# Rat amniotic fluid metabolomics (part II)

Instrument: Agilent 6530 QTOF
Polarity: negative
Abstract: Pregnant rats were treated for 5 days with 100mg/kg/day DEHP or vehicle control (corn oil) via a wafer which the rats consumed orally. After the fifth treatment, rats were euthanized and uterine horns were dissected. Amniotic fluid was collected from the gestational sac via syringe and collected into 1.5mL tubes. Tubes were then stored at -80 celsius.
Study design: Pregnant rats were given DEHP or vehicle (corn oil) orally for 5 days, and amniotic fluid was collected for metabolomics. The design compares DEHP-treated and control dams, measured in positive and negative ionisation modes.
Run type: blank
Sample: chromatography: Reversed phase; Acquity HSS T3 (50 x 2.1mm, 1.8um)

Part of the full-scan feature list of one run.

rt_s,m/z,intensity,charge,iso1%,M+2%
1348,528.312,9.2e3,-,-,-
1348,449.326,7.7e3,1,29,-
1348,390.258,4.2e3,-,-,-
1348,736.548,3.1e3,1,56,-
1348,606.335,3.0e3,-,-,-
1348,443.346,2.2e3,-,-,-
1348,684.335,1.8e3,-,-,-
1348,622.335,7.2e3,1,36,-
1348,546.317,6.0e3,-,-,-
1348,413.259,4.5e3,-,-,-
1348,626.284,3.2e3,-,-,-
1348,341.270,3.1e3,-,-,-
1348,945.643,2.9e3,-,-,-
1348,215.165,2.0e3,-,-,-
1348,427.279,1.6e3,-,-,-
1348,992.709,1.6e3,1,55,-
1349,900.632,2.1e3,1,74,-
1349,974.703,1.8e3,-,-,-
1349,588.344,1.7e3,-,-,-
1349,823.562,1.7e3,-,-,-
1349,495.352,1.5e3,-,-,-
1349,337.193,1.1e4,-,-,-
1349,401.143,8.6e3,1,40,-
1349,786.566,6.8e3,-,-,-
1349,810.565,5.1e3,1,51,-
1349,633.490,3.8e3,1,62,-
1349,359.177,3.4e3,-,-,-
1349,798.564,2.9e3,-,-,-
1349,430.147,2.1e3,-,-,-
1349,647.503,2.1e3,1,62,-
1349,854.550,1.6e3,-,-,-
1350,662.364,8.2e3,-,-,-
1350,601.423,7.1e3,-,-,-
1350,398.116,6.2e3,-,-,-
1350,131.945,6.2e3,-,-,-
1350,663.379,5.5e3,-,-,-
1350,782.570,4.6e3,1,50,-
1350,913.592,3.6e3,-,-,-
1350,422.136,3.4e3,-,-,-
1350,420.118,3.3e3,-,-,-
1350,707.400,3.1e3,-,-,-
1350,872.631,3.0e3,-,-,-
1350,431.173,2.9e3,-,-,-
1350,645.402,2.5e3,-,-,-
1350,403.093,2.5e3,-,-,-
1350,423.144,2.2e3,-,-,-
1350,915.597,2.2e3,-,-,-
1350,939.607,2.2e3,-,-,-
1350,681.378,2.2e3,-,-,-
1350,706.411,2.0e3,-,-,-
1350,340.236,1.9e3,-,-,-
1350,464.158,1.9e3,-,-,-
1350,440.343,1.8e3,-,-,-
1350,692.411,1.6e3,-,-,-
1350,731.399,1.5e3,-,-,-
1350,693.408,1.5e3,-,-,-
1350,516.323,1.1e4,-,-,-
1350,758.571,1.1e4,1,46,-
1350,577.423,1.1e4,1,51,14
1350,407.171,8.4e3,-,-,-
1350,335.177,5.8e3,1,17,-
1350,323.223,5.5e3,-,-,-
1350,657.368,4.9e3,1,45,44
1350,397.126,4.9e3,-,-,-
1350,315.193,4.3e3,-,-,-
1350,413.190,4.2e3,-,-,-
1350,682.394,4.0e3,1,54,-
1350,889.586,3.7e3,1,77,77
1350,475.167,3.5e3,-,-,-
1350,612.308,3.2e3,-,-,-
1350,660.360,2.5e3,1,58,-
1350,712.440,2.5e3,-,-,-
1350,826.561,2.4e3,1,49,-
1350,325.214,2.3e3,-,-,-
1350,655.377,2.1e3,-,-,-
1350,871.615,2.0e3,-,-,-
1350,598.289,1.8e3,-,-,-
1350,373.206,1.8e3,-,-,-
1350,772.545,1.7e3,-,-,-
1350,649.340,1.7e3,-,-,-
1350,680.399,1.6e3,-,-,-
1350,848.581,1.6e3,1,71,-
1351,438.320,1.0e4,-,-,-
1351,594.349,6.1e3,-,-,-
1351,459.309,4.9e3,1,30,-
1351,425.149,4.8e3,1,24,-
1351,582.335,4.3e3,-,-,-
1351,450.172,4.3e3,-,-,-
1351,824.579,3.8e3,1,57,-
1351,392.166,3.2e3,-,-,-
1351,405.092,2.6e3,-,-,-
1351,584.326,2.6e3,1,48,-
1351,373.273,1.8e3,-,-,-
1351,946.693,1.8e3,-,-,-
1351,623.506,9.5e3,1,44,-
1351,406.146,7.0e3,-,-,-
1351,411.311,6.0e3,1,33,-
1351,453.351,3.4e3,-,-,-
1351,415.120,3.2e3,-,-,-
1351,504.314,3.0e3,-,-,-
1351,417.122,1.8e3,-,-,-
1352,664.420,1.0e4,1,39,-
1352,487.343,7.4e3,1,31,-
1352,383.259,5.0e3,-,-,-
1352,265.216,4.5e3,-,-,-
1352,539.381,4.4e3,-,-,-
1352,455.348,3.4e3,-,-,-
1352,551.385,3.3e3,-,-,-
1352,355.285,3.0e3,-,-,-
1352,382.267,3.0e3,-,-,-
1352,479.343,2.7e3,-,-,-
1352,591.459,2.2e3,-,-,-
1352,550.352,9.9e3,-,-,-
1352,171.102,4.0e3,-,-,-
1352,531.365,4.0e3,-,-,-
1352,495.368,1.8e3,-,-,-
1352,423.314,1.8e3,-,-,-
1352,477.338,1.8e3,-,-,-
1353,801.574,2.0e3,-,-,-
1353,513.353,1.7e3,-,-,-
1353,990.721,1.7e3,-,-,-
1353,989.716,1.5e3,-,-,-
1353,640.296,3.9e3,-,-,-
1353,505.354,3.8e3,-,-,-
1353,614.366,3.4e3,-,-,-
1353,914.645,2.9e3,1,73,-
1353,834.532,2.8e3,1,50,-
1353,473.322,2.8e3,1,31,-
1353,986.693,2.6e3,1,66,-
1353,985.669,2.5e3,-,-,-
1353,363.231,2.0e3,-,-,-
1353,269.213,1.9e3,-,-,-
1353,433.295,1.6e3,-,-,-
1353,841.582,1.6e3,-,-,-
1354,817.585,9.3e3,1,56,53
1354,609.367,8.5e3,1,40,47
1354,634.389,8.1e3,1,52,-
1354,654.309,6.4e3,1,49,-
1354,426.172,5.9e3,1,33,-
1354,844.570,5.0e3,1,56,25
1354,659.382,3.8e3,1,53,-
1354,607.363,3.4e3,-,-,-
1354,580.363,3.2e3,-,-,-
1354,561.338,3.1e3,-,-,-
1354,360.265,2.9e3,-,-,-
1354,799.608,2.7e3,-,-,-
1354,648.369,2.6e3,-,-,-
1354,842.598,2.1e3,-,-,-
1354,548.296,2.0e3,-,-,-
1354,399.147,1.9e3,-,-,-
1354,843.594,1.8e3,-,-,-
1354,906.542,1.8e3,1,49,-
1354,601.352,1.7e3,-,-,-
1354,375.125,1.7e3,-,-,-
1354,912.563,1.5e3,-,-,-
1354,383.171,9.4e3,1,25,-
1354,374.115,5.3e3,-,-,-
1354,289.195,5.2e3,-,-,-
1354,389.191,4.9e3,-,-,-
1354,373.126,4.3e3,-,-,-
1354,368.167,3.7e3,-,-,-
1354,398.140,3.2e3,-,-,-
1354,599.344,2.9e3,-,-,-
1354,440.152,2.8e3,-,-,-
1354,867.597,2.4e3,1,69,-
1354,381.089,2.4e3,-,-,-
1354,349.208,2.2e3,-,-,-
1354,581.365,2.2e3,-,-,-
1354,291.191,2.1e3,-,-,-
1354,938.656,2.1e3,1,60,90
1354,482.340,2.0e3,-,-,-
1354,682.422,1.9e3,-,-,-
1354,351.148,1.9e3,-,-,-
1354,668.413,1.7e3,-,-,-
1354,649.363,1.7e3,-,-,-
1355,382.146,8.3e3,-,-,-
1355,726.455,7.6e3,1,47,17
1355,401.149,4.1e3,1,31,46
1355,391.118,2.8e3,-,-,-
1355,716.422,2.5e3,-,-,-
1355,934.665,1.9e3,-,-,-
1355,720.420,1.6e3,-,-,-
1355,694.428,4.2e3,-,-,-
1355,760.584,3.7e3,-,-,-
1355,128.950,3.0e3,-,-,-
1355,486.385,3.0e3,-,-,-
1356,542.339,9.1e3,1,32,38
1356,297.243,6.5e3,1,22,-
1356,620.357,5.2e3,-,-,-
1356,494.388,3.0e3,-,-,-
1356,132.940,2.5e3,-,-,-
1356,393.120,2.2e3,-,-,-
1356,530.309,1.7e3,-,-,-
1356,578.368,1.6e3,-,-,-
1356,115.921,1.6e3,-,-,-
1356,371.236,1.5e3,-,-,-
1356,365.247,8.2e3,1,21,-
1356,134.893,5.7e3,-,-,-
1356,375.274,3.7e3,-,-,-
1356,470.361,2.8e3,-,-,-
